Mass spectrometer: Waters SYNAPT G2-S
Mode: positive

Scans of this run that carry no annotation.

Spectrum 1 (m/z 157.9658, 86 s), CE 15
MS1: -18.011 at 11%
72.938 <47> 85.031 <100> 99.935 <49> 114.031 <31> 115.054 <38> 121.041 <33> 137.053 <42> 150.054 <31>

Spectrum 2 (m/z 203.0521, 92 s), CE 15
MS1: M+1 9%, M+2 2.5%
59.075 <75> 62.933 <52> 82.015 <52> 99.977 <52> 100.077 <59> 111.967 <57> 112.996 <48> 132.902 <100>
139.984 <50> 141.893 <61> 143.852 <66> 144.869 <70> 147.127 <64> 153.039 <100> 157.074 <52> 165.911 <70>
171.101 <59> 176.119 <70> 182.142 <57> 187.121 <73> 190.180 <75> 198.904 <57>

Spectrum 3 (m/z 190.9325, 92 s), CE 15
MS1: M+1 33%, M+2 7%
55.934 <18> 70.956 <18> 72.937 <43> 91.060 <100> 92.968 <21> 98.973 <27> 107.048 <46> 113.964 <14>
132.902 <50> 132.907 <31> 133.902 <27> 135.040 <17> 135.047 <19> 135.895 <22> 142.928 <36> 143.020 <22>
145.063 <27> 160.956 <53> 182.097 <22>

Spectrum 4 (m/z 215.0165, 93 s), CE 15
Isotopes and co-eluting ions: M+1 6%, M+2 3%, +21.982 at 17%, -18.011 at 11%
70.064 <42> 85.028 <100> 118.917 <35> 118.924 <82> 121.062 <26> 123.021 <25> 132.907 <30> 133.915 <27>
134.904 <57> 136.991 <24> 152.952 <49> 154.990 <25> 156.891 <86> 170.977 <30> 180.985 <27> 194.943 <62>
198.835 <22> 201.100 <54>

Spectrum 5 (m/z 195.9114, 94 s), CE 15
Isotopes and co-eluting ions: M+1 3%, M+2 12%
65.038 <47> 83.061 <53> 117.957 <47> 118.918 <67> 118.924 <89> 118.967 <88> 120.957 <59> 136.893 <94>
136.929 <100> 138.965 <66> 155.976 <50> 158.972 <75> 170.069 <62>

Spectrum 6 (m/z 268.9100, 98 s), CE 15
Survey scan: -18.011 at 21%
68.997 <44> 74.954 <56> 113.965 <85> 121.028 <62> 126.949 <40> 130.949 <42> 150.915 <64> 152.900 <60>
155.858 <62> 156.891 <47> 161.884 <38> 167.874 <65> 167.934 <69> 172.862 <45> 178.909 <38> 180.919 <53>
181.204 <67> 189.858 <45> 209.902 <51> 210.880 <100> 218.030 <95> 220.835 <45>

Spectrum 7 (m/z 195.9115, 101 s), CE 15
55.934 <45> 87.907 <50> 98.976 <36> 100.076 <40> 107.905 <40> 114.957 <100> 118.920 <74> 121.984 <36>
136.930 <33> 138.963 <38> 155.002 <67> 163.968 <55> 175.917 <38>

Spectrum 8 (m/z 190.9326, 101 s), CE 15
107.050 <37> 110.008 <29> 111.868 <21> 128.024 <19> 132.900 <29> 132.904 <57> 134.890 <46> 134.895 <11>
135.045 <100> 145.029 <19> 168.896 <41> 175.920 <18> 176.072 <23>

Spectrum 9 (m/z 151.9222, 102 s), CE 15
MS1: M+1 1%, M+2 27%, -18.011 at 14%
72.936 <93> 108.045 <100> 113.962 <63> 114.918 <63> 136.027 <97> 136.039 <47>

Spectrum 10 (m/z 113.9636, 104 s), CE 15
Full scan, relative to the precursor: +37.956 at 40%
59.009 <73> 67.957 <33> 78.955 <100> 103.061 <32>

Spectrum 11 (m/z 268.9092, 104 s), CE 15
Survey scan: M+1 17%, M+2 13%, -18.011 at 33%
75.027 <26> 94.041 <45> 95.975 <35> 119.980 <82> 123.927 <100> 132.904 <63> 136.060 <66> 141.996 <32>
149.975 <34> 157.875 <42> 167.909 <29> 178.073 <35> 185.883 <35> 192.866 <71> 208.133 <38> 210.889 <34>
212.089 <49> 212.854 <62> 227.059 <31> 228.877 <29> 234.203 <48> 236.145 <40>

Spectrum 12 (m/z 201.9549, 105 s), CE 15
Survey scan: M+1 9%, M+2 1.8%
85.946 <73> 93.951 <31> 97.936 <100> 106.946 <37> 116.977 <94> 120.045 <49> 130.063 <61> 173.076 <59>
177.070 <71>

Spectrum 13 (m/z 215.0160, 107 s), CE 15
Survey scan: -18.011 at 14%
96.961 <56> 97.075 <66> 115.967 <37> 133.074 <37> 133.955 <38> 134.945 <34> 136.895 <68> 136.932 <100>
144.965 <34> 152.902 <34> 154.902 <41> 154.942 <80> 157.040 <63> 173.983 <44> 188.186 <34> 191.083 <36>

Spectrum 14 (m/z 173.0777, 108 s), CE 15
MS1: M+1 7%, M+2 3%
63.888 <43> 64.036 <64> 71.059 <60> 77.039 <55> 90.105 <100> 93.010 <92> 95.102 <32> 95.932 <26>
96.866 <58> 99.061 <53> 124.891 <30> 130.065 <42> 135.174 <32> 136.155 <43> 139.082 <53> 142.012 <45>
144.095 <32> 148.112 <49> 148.959 <53> 152.846 <70> 154.077 <40> 167.874 <42>

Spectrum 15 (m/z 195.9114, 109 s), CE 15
111.046 <34> 117.935 <22> 121.074 <35> 126.904 <19> 136.933 <28> 136.968 <100> 137.067 <29> 141.022 <33>
154.903 <18> 156.963 <47> 164.117 <39> 174.971 <62> 185.013 <19>

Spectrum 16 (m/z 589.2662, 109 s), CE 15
129.064 <58> 141.068 <72> 172.954 <58> 241.027 <51> 275.030 <77> 281.087 <51> 286.089 <100> 288.800 <74>
294.143 <74> 307.072 <95> 349.104 <58> 357.232 <56> 417.862 <53> 424.718 <88> 478.205 <67> 481.785 <63>
492.542 <70> 506.694 <70> 508.240 <93> 528.526 <56> 542.320 <56> 585.291 <96>

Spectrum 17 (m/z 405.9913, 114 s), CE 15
78.036 <46> 83.059 <43> 84.044 <60> 84.081 <84> 95.062 <45> 106.047 <46> 110.070 <58> 120.081 <100>
164.919 <51> 168.035 <44> 175.117 <57> 178.065 <52> 202.974 <46> 226.125 <72> 244.029 <53> 249.995 <52>
286.148 <46> 312.799 <82> 326.125 <46> 327.174 <54> 345.191 <48> 351.172 <47>

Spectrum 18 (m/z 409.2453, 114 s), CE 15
70.065 <48> 84.044 <65> 107.134 <39> 129.100 <42> 136.063 <89> 162.040 <59> 164.921 <48> 166.052 <41>
175.005 <35> 203.985 <47> 222.097 <55> 232.039 <34> 236.057 <49> 258.144 <40> 274.132 <40> 281.033 <47>
284.122 <48> 300.899 <55> 312.677 <49> 319.858 <44> 341.082 <100> 351.158 <37>

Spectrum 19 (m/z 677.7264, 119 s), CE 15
98.025 <37> 136.073 <38> 141.064 <43> 155.083 <45> 217.081 <100> 223.068 <58> 240.136 <57> 245.114 <53>
264.098 <37> 270.107 <42> 271.092 <37> 458.235 <53> 530.689 <70> 561.456 <43> 577.285 <41> 585.943 <45>
611.077 <47> 613.969 <41> 622.537 <96> 639.300 <61> 648.885 <53> 677.732 <53>

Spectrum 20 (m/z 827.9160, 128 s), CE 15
70.066 <81> 136.077 <100> 215.173 <50> 421.144 <57> 503.133 <48> 661.326 <72> 664.773 <52> 666.344 <50>
727.307 <82> 739.853 <79> 743.829 <49> 757.027 <63> 758.008 <62> 771.346 <79> 771.845 <63> 784.403 <56>
798.882 <58> 809.152 <62> 818.378 <73> 824.691 <72> 824.706 <55> 825.966 <68>

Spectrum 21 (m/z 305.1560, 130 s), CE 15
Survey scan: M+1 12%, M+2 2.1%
305.156 <100>

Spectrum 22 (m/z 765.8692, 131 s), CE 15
70.065 <7> 84.081 <12> 98.064 <7> 129.102 <10> 136.076 <10> 730.938 <7> 736.105 <8> 742.721 <13>
744.250 <6> 744.973 <7> 750.939 <9> 752.269 <10> 760.282 <9> 761.189 <6> 762.368 <8> 762.501 <8>
762.706 <9> 763.123 <10> 763.618 <14> 763.731 <8> 763.758 <15> 765.868 <100>

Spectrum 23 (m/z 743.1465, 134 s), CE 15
70.065 <91> 112.086 <59> 120.079 <60> 243.725 <49> 502.245 <54> 593.775 <55> 604.440 <61> 650.924 <53>
669.855 <61> 670.554 <59> 676.655 <62> 679.542 <57> 696.206 <51> 707.146 <69> 710.312 <51> 715.351 <61>
718.953 <54> 720.812 <100> 730.875 <54> 733.063 <69> 739.327 <56> 740.204 <52>

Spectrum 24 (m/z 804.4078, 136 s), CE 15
104.056 <34> 110.071 <34> 120.081 <100> 129.102 <69> 275.102 <50> 513.749 <35> 699.311 <49> 719.603 <46>
719.872 <38> 742.335 <33> 749.378 <41> 751.323 <36> 763.822 <33> 764.370 <89> 774.352 <40> 778.260 <39>
788.808 <35> 789.635 <57> 799.020 <39> 799.399 <44> 800.708 <51> 804.413 <59>

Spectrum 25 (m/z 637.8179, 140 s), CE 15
84.045 <51> 86.095 <64> 115.085 <57> 120.082 <86> 129.068 <88> 157.109 <52> 191.068 <50> 356.696 <57>
384.155 <55> 486.766 <100> 531.063 <50> 555.257 <75> 560.228 <56> 566.333 <59> 599.040 <77> 612.047 <69>
616.856 <65> 619.910 <60> 627.790 <54> 629.306 <59> 631.727 <96> 633.343 <58>

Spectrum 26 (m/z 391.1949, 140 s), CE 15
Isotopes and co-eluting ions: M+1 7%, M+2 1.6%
127.034 <44> 287.146 <53> 294.977 <50> 305.157 <81> 308.355 <45> 314.930 <46> 315.731 <52> 319.091 <48>
324.656 <46> 336.415 <58> 340.307 <49> 349.180 <100> 370.198 <96> 373.064 <59> 375.084 <51> 376.868 <69>
376.931 <93> 384.437 <47> 385.380 <74> 386.704 <60> 387.441 <66> 388.833 <61>

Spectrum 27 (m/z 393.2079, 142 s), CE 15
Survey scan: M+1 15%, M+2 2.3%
393.208 <100> 393.290 <1>

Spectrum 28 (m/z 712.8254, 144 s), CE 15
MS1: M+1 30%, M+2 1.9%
70.066 <73> 72.079 <73> 120.079 <52> 129.102 <47> 130.050 <66> 187.107 <46> 239.112 <43> 282.151 <40>
505.219 <37> 507.147 <40> 551.768 <45> 638.329 <42> 645.613 <40> 654.295 <38> 654.800 <48> 658.717 <40>
661.548 <46> 665.592 <49> 685.754 <77> 699.207 <46> 703.222 <100> 708.868 <50>

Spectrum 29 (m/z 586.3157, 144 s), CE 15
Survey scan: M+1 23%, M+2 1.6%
85.074 <34> 110.071 <58> 129.103 <45> 276.973 <34> 288.838 <32> 313.086 <33> 327.207 <34> 332.317 <50>
366.657 <36> 408.246 <50> 497.814 <51> 503.575 <32> 505.799 <37> 537.503 <40> 543.306 <40> 546.526 <38>
547.521 <41> 551.992 <68> 558.026 <49> 573.964 <100> 575.967 <92> 586.317 <42>

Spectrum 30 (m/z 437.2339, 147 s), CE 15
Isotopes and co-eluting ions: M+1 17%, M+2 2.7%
437.234 <100> 437.321 <1>

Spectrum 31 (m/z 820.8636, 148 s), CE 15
70.028 <27> 72.082 <49> 120.080 <47> 129.103 <45> 175.108 <52> 189.087 <54> 289.148 <26> 335.138 <31>
495.506 <48> 564.288 <50> 668.299 <28> 739.140 <27> 762.820 <60> 765.216 <35> 768.727 <39> 793.395 <30>
798.568 <28> 801.690 <42> 806.721 <27> 812.849 <34> 818.768 <34> 820.865 <100>

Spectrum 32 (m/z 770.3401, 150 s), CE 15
84.046 <13> 119.082 <14> 120.079 <35> 126.056 <14> 129.102 <20> 172.072 <14> 175.107 <31> 226.083 <17>
263.227 <17> 266.908 <14> 289.149 <14> 505.219 <13> 507.930 <23> 544.290 <14> 712.805 <15> 724.334 <13>
735.089 <26> 758.488 <18> 760.176 <26> 764.377 <13> 767.186 <16> 770.344 <100>

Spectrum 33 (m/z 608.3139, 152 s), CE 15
101.071 <26> 129.108 <29> 137.042 <27> 208.094 <31> 235.142 <25> 245.751 <32> 275.072 <28> 316.164 <25>
369.177 <30> 415.888 <31> 462.217 <32> 491.229 <28> 567.508 <44> 573.136 <28> 583.555 <29> 599.802 <38>
600.870 <100> 604.237 <35> 604.295 <56> 604.490 <39> 605.047 <38> 605.706 <25>

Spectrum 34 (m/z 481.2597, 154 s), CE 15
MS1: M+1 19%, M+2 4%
481.260 <100>

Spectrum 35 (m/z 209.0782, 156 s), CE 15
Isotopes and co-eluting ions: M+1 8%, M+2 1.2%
84.958 <42> 92.945 <39> 94.968 <51> 117.960 <32> 132.904 <61> 133.824 <31> 134.051 <65> 134.898 <27>
139.890 <37> 140.989 <36> 143.031 <37> 149.908 <100> 151.027 <32> 151.159 <27> 162.054 <44> 165.067 <41>
168.926 <58> 169.058 <29> 172.845 <36> 182.911 <36> 184.968 <37> 200.223 <83>

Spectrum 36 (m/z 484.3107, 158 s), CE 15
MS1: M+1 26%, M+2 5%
83.058 <47> 84.080 <45> 102.057 <40> 111.083 <35> 145.098 <38> 154.065 <46> 155.004 <44> 157.135 <54>
185.125 <39> 195.002 <100> 219.152 <35> 249.148 <50> 265.890 <33> 278.164 <47> 287.062 <37> 322.197 <43>
328.842 <36> 347.819 <38> 354.812 <87> 396.223 <34> 469.245 <76> 472.243 <48>

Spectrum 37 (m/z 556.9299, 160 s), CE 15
82.066 <41> 84.044 <77> 86.096 <44> 110.071 <53> 120.081 <100> 167.093 <58> 294.111 <46> 298.102 <47>
298.138 <47> 302.163 <39> 380.197 <40> 404.058 <41> 451.159 <56> 456.744 <41> 459.205 <61> 477.863 <37>
497.790 <52> 515.251 <38> 517.240 <37> 518.741 <59> 528.979 <37> 551.313 <65>

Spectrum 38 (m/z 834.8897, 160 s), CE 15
120.083 <12> 173.125 <11> 179.144 <13> 227.105 <21> 495.200 <12> 605.227 <11> 626.050 <15> 653.812 <11>
659.357 <11> 660.211 <12> 692.322 <12> 757.332 <11> 782.040 <18> 790.520 <16> 815.589 <16> 817.747 <28>
822.554 <24> 827.778 <24> 828.279 <18> 833.108 <23> 833.364 <20> 834.884 <100>

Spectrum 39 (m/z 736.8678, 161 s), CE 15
120.083 <72> 183.107 <44> 197.130 <49> 204.129 <45> 338.137 <39> 353.709 <46> 450.717 <54> 457.483 <100>
494.067 <44> 518.701 <36> 523.226 <43> 540.961 <75> 608.018 <50> 608.628 <44> 659.777 <44> 662.596 <88>
663.123 <63> 665.872 <44> 717.355 <49> 729.094 <53> 731.336 <69> 732.975 <40>

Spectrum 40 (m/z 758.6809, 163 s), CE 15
70.065 <30> 84.044 <38> 84.083 <43> 120.080 <100> 129.104 <44> 161.068 <36> 226.153 <38> 231.993 <29>
252.134 <49> 290.840 <29> 444.276 <33> 591.655 <29> 610.758 <31> 653.275 <31> 689.335 <29> 704.959 <36>
723.358 <65> 735.710 <42> 739.527 <32> 741.008 <31> 747.333 <36> 750.630 <33>

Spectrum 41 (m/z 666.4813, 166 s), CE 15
84.079 <97> 120.080 <100> 127.089 <64> 129.103 <46> 134.006 <38> 152.081 <49> 181.097 <39> 277.144 <37>
337.186 <40> 341.113 <46> 414.858 <44> 436.211 <49> 478.276 <45> 498.542 <50> 504.938 <54> 508.303 <43>
515.171 <95> 525.277 <57> 526.280 <55> 567.217 <51> 587.845 <38> 646.361 <57>

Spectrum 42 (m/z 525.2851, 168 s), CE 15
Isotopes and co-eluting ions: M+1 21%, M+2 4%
525.285 <100>

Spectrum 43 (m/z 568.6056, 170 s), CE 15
86.097 <44> 95.020 <52> 115.087 <79> 137.023 <48> 173.127 <44> 213.213 <66> 223.940 <52> 272.821 <71>
351.173 <40> 366.831 <57> 368.171 <47> 372.173 <44> 407.113 <51> 413.171 <73> 439.143 <44> 487.766 <65>
495.222 <61> 496.260 <43> 507.984 <57> 508.925 <56> 549.280 <100> 565.654 <47>

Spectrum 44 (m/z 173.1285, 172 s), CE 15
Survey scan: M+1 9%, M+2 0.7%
75.021 <58> 77.039 <100> 91.055 <36> 97.969 <54> 105.033 <69> 105.069 <58> 106.063 <44> 113.007 <41>
120.046 <44> 129.064 <44> 132.046 <38> 145.117 <38> 146.055 <67>

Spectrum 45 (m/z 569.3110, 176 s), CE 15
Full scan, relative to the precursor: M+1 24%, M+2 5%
569.311 <100>

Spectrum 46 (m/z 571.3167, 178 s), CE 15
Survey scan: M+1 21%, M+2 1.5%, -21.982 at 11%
570.314 <100> 570.372 <1> 571.317 <45> 571.517 <1>

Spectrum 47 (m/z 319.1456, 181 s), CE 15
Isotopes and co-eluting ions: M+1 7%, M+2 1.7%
109.990 <34> 112.007 <40> 121.992 <23> 127.019 <23> 136.007 <100> 138.022 <67> 138.027 <30> 177.031 <29>
179.046 <25> 179.052 <33> 203.112 <65> 207.044 <23> 224.070 <24> 225.055 <71> 226.115 <95> 249.091 <48>
267.129 <23> 284.135 <33> 292.095 <30> 292.134 <85> 294.149 <42> 319.147 <29>

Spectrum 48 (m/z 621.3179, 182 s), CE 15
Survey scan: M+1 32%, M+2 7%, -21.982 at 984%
209.089 <2> 251.135 <2> 276.164 <4> 322.173 <16> 323.173 <2> 389.251 <7> 391.196 <2> 393.209 <7>
394.212 <2> 435.254 <13> 436.263 <4> 437.200 <7> 504.272 <4> 506.291 <29> 507.294 <13> 508.301 <2>
550.282 <9> 550.294 <2> 551.285 <2> 560.305 <3> 604.289 <2> 621.318 <100>

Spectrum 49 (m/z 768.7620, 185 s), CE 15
84.081 <46> 86.097 <46> 87.055 <47> 110.073 <86> 131.074 <50> 156.076 <70> 262.799 <85> 351.093 <65>
354.704 <81> 455.860 <49> 535.225 <46> 591.240 <66> 610.235 <56> 624.954 <50> 681.994 <53> 687.553 <94>
692.933 <92> 714.519 <48> 720.663 <57> 735.035 <100> 752.022 <67> 760.386 <58>

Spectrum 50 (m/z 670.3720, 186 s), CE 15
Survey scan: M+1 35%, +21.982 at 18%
68.982 <39> 70.064 <43> 84.081 <39> 86.096 <68> 169.170 <39> 195.094 <51> 201.123 <59> 225.098 <42>
282.175 <44> 282.186 <59> 332.081 <58> 339.204 <52> 354.222 <39> 421.763 <67> 422.236 <100> 423.233 <51>
510.301 <42> 531.288 <48> 550.988 <47> 556.783 <48> 582.333 <44> 604.552 <79>

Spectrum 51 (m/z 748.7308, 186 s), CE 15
120.080 <22> 129.100 <37> 181.114 <60> 201.118 <48> 215.037 <20> 235.023 <24> 262.117 <24> 364.147 <24>
388.135 <23> 389.902 <21> 450.151 <22> 454.155 <24> 484.338 <21> 494.275 <30> 503.678 <100> 589.723 <22>
607.932 <73> 633.081 <80> 635.620 <23> 667.342 <40> 701.778 <22> 710.003 <20>

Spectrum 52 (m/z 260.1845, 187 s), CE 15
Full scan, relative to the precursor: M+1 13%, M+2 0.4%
56.963 <52> 118.917 <42> 127.066 <42> 132.905 <52> 136.931 <42> 140.957 <68> 151.914 <56> 151.926 <100>
156.891 <82> 159.079 <74> 159.088 <48> 162.116 <46> 175.904 <42> 176.961 <56> 177.930 <44> 184.898 <52>
188.026 <42> 196.029 <52> 200.919 <46> 200.925 <78> 221.013 <84> 225.070 <68>

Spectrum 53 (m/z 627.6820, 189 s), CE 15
70.065 <29> 84.045 <20> 101.071 <18> 110.072 <34> 120.082 <22> 226.116 <19> 379.230 <17> 436.766 <22>
468.163 <17> 481.519 <22> 565.652 <18> 565.986 <38> 566.190 <20> 597.994 <22> 603.664 <21> 603.995 <31>
604.007 <21> 604.324 <36> 605.826 <21> 606.645 <18> 608.014 <17> 627.688 <100>

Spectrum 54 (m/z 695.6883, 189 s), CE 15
93.980 <100> 110.072 <65> 130.103 <43> 324.147 <32> 342.124 <43> 438.779 <32> 469.208 <77> 498.810 <38>
506.998 <61> 515.243 <38> 562.739 <34> 587.240 <37> 614.220 <51> 621.830 <34> 627.536 <43> 629.323 <32>
645.858 <44> 647.282 <70> 662.670 <36> 674.293 <48> 688.097 <70> 690.226 <77>

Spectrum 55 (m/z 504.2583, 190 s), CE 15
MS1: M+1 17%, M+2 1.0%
94.065 <29> 95.084 <34> 110.070 <44> 122.076 <100> 150.065 <24> 178.064 <42> 193.186 <23> 213.073 <49>
248.052 <27> 253.118 <22> 276.059 <22> 298.114 <33> 318.888 <43> 357.215 <22> 362.034 <27> 366.176 <22>
367.254 <26> 373.794 <21> 382.980 <21> 385.211 <21> 420.491 <75> 487.192 <79>

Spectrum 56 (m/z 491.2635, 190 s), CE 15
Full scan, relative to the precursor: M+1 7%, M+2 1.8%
83.060 <55> 112.077 <100> 114.101 <82> 135.039 <94> 136.076 <63> 136.088 <73> 159.088 <80> 183.960 <67>
189.888 <55> 192.075 <51> 192.088 <47> 200.093 <51> 220.933 <92> 224.037 <94> 253.178 <63> 261.041 <51>
283.088 <78> 285.914 <98> 301.959 <90> 337.180 <67> 386.843 <76> 408.137 <61>

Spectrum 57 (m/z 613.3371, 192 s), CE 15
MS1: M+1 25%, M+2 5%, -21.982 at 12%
613.337 <100>

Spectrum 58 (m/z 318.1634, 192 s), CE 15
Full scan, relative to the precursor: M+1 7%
98.973 <19> 120.083 <31> 130.052 <34> 130.992 <21> 147.089 <21> 166.009 <35> 167.799 <26> 173.975 <26>
177.033 <26> 206.053 <17> 209.872 <31> 226.116 <27> 234.892 <19> 235.208 <32> 235.875 <32> 251.039 <20>
259.148 <26> 275.103 <25> 280.084 <21> 288.311 <100> 304.146 <18> 308.156 <21>

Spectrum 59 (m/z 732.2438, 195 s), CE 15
157.061 <45> 167.081 <41> 178.094 <49> 199.072 <41> 258.104 <44> 388.180 <59> 446.254 <55> 472.573 <40>
494.408 <43> 505.769 <53> 510.499 <64> 516.209 <43> 549.254 <53> 615.564 <76> 625.499 <100> 650.000 <43>
678.359 <55> 691.085 <57> 697.852 <70> 698.844 <50> 714.128 <39> 732.240 <55>

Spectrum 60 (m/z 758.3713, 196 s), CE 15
86.095 <42> 110.071 <17> 226.940 <15> 253.115 <15> 270.068 <19> 427.718 <15> 442.228 <14> 507.117 <15>
538.243 <15> 550.776 <15> 594.212 <14> 624.282 <17> 652.290 <26> 677.807 <19> 680.049 <17> 689.719 <28>
700.365 <18> 706.349 <17> 726.341 <18> 734.372 <17> 755.356 <42> 758.366 <100>

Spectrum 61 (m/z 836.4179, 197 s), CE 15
456.552 <49> 471.897 <45> 674.682 <62> 681.475 <44> 694.243 <37> 700.357 <41> 728.705 <43> 757.045 <50>
767.711 <41> 781.600 <55> 795.655 <42> 798.737 <54> 813.393 <36> 813.737 <66> 819.247 <66> 821.366 <49>
831.701 <47> 833.566 <52> 834.140 <54> 834.432 <42> 834.841 <74> 836.421 <100>

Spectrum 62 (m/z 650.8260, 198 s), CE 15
86.099 <52> 103.057 <35> 136.074 <100> 262.910 <36> 372.125 <39> 383.842 <38> 417.483 <38> 496.654 <55>
503.879 <38> 510.273 <71> 518.267 <68> 525.280 <69> 549.688 <52> 554.242 <35> 558.282 <38> 565.770 <40>
581.300 <35> 613.755 <45> 629.000 <58> 643.973 <56> 646.635 <64> 647.999 <68>

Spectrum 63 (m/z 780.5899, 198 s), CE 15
84.079 <11> 216.139 <10> 348.099 <11> 434.204 <13> 468.158 <10> 517.187 <21> 540.372 <15> 564.365 <16>
624.839 <11> 705.880 <11> 707.344 <11> 709.006 <12> 733.972 <31> 747.365 <16> 748.017 <18> 748.191 <17>
752.726 <11> 755.381 <50> 763.270 <22> 775.371 <14> 777.194 <21> 780.591 <100>
